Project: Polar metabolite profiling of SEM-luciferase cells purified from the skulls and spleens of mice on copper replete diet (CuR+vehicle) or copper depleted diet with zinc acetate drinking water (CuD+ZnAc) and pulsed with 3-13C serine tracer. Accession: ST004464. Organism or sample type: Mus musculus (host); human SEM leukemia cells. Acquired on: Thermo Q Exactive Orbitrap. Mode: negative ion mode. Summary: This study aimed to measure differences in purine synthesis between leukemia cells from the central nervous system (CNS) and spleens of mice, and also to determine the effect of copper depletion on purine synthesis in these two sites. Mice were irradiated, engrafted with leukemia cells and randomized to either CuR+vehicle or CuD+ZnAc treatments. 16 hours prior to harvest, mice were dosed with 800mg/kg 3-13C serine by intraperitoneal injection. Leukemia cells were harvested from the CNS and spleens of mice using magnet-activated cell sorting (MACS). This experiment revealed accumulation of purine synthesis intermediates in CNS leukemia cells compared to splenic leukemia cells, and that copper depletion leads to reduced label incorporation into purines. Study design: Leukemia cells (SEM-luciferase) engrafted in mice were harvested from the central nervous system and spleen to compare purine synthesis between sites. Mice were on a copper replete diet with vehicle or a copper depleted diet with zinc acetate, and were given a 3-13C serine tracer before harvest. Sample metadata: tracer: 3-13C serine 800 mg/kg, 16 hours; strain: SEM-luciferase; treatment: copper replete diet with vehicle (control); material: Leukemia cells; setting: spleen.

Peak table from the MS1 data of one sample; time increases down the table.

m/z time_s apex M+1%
259.047 730 8.1e5 -
260.475 730 4.9e5 -
85.004 730 4.3e5 -
116.072 730 3.0e5 -
290.968 730 3.0e5 -
492.963 730 2.8e5 -
174.017 730 2.6e5 -
98.956 730 2.6e5 -
169.008 730 1.4e5 -
85.030 731 2.6e6 -
369.001 731 8.0e5 -
252.469 731 7.6e5 -
272.973 731 7.0e5 -
335.063 731 3.7e5 -
73.030 731 3.1e5 -
211.002 731 2.6e5 -
153.020 731 2.3e5 -
319.032 732 8.8e5 -
106.992 732 3.3e5 -
217.036 732 3.3e5 -
208.536 732 2.5e5 -
381.050 734 1.9e6 -
78.959 734 1.1e6 -
337.042 734 9.3e5 -
503.962 734 6.9e5 -
380.053 734 4.3e5 -
559.098 734 4.0e5 -
339.058 735 1.9e6 12
461.059 735 9.3e5 -
484.051 735 5.0e5 -
349.043 735 4.5e5 -
257.031 735 4.1e5 -
293.998 735 3.4e5 -
219.052 735 2.8e5 -
326.062 735 2.7e5 -
130.033 735 2.6e5 -
638.034 735 2.5e5 -
318.048 735 2.0e5 -
351.058 735 1.8e5 -
193.036 735 1.8e5 -
346.057 735 1.6e5 -
96.985 735 1.4e5 -
161.046 736 4.1e5 -
154.051 736 2.9e5 -
233.031 736 2.9e5 -
249.062 736 2.4e5 -
247.047 736 1.6e5 -
171.007 736 1.5e5 -
286.069 737 1.2e6 -
288.918 737 7.2e5 -
402.047 737 6.5e5 -
449.059 737 2.7e5 -
380.017 737 1.8e5 -
224.057 737 1.6e5 -
267.073 738 6.4e5 -
258.986 738 2.8e5 -
124.003 738 2.3e5 -
396.972 738 2.0e5 -
194.046 738 1.4e5 -
191.011 739 4.2e5 -
103.004 739 4.0e5 -
130.999 739 2.8e5 -
611.148 739 2.2e5 -
269.132 739 2.1e5 -
365.010 739 2.1e5 -
193.062 739 1.6e5 -
191.013 740 4.0e5 -
397.965 740 3.0e5 -
516.967 740 1.9e5 -
243.045 740 1.9e5 -
287.042 740 1.8e5 -
207.051 740 1.5e5 -
595.977 742 5.1e5 -
191.029 742 4.3e5 -
263.476 742 2.2e5 -
153.947 742 2.0e5 -
119.035 742 1.6e5 -
130.088 743 2.0e5 -
251.041 743 2.0e5 -
180.060 744 1.8e5 -
159.067 744 1.5e5 -
201.041 745 2.1e5 -
130.040 745 1.8e5 -
134.994 745 1.8e5 -
599.055 745 1.4e5 -
116.960 745 1.4e5 -
101.025 746 4.2e6 -
422.089 746 1.7e6 19
383.048 746 5.3e5 -
163.062 746 1.5e5 -
216.910 746 1.4e5 -
145.062 746 1.4e5 -
426.939 747 6.6e5 -
210.541 747 3.4e5 -
125.900 747 2.6e5 -
249.026 747 1.5e5 -
112.988 749 8.3e5 -
341.074 749 3.6e5 -
293.016 749 3.6e5 -
350.976 749 2.6e5 -
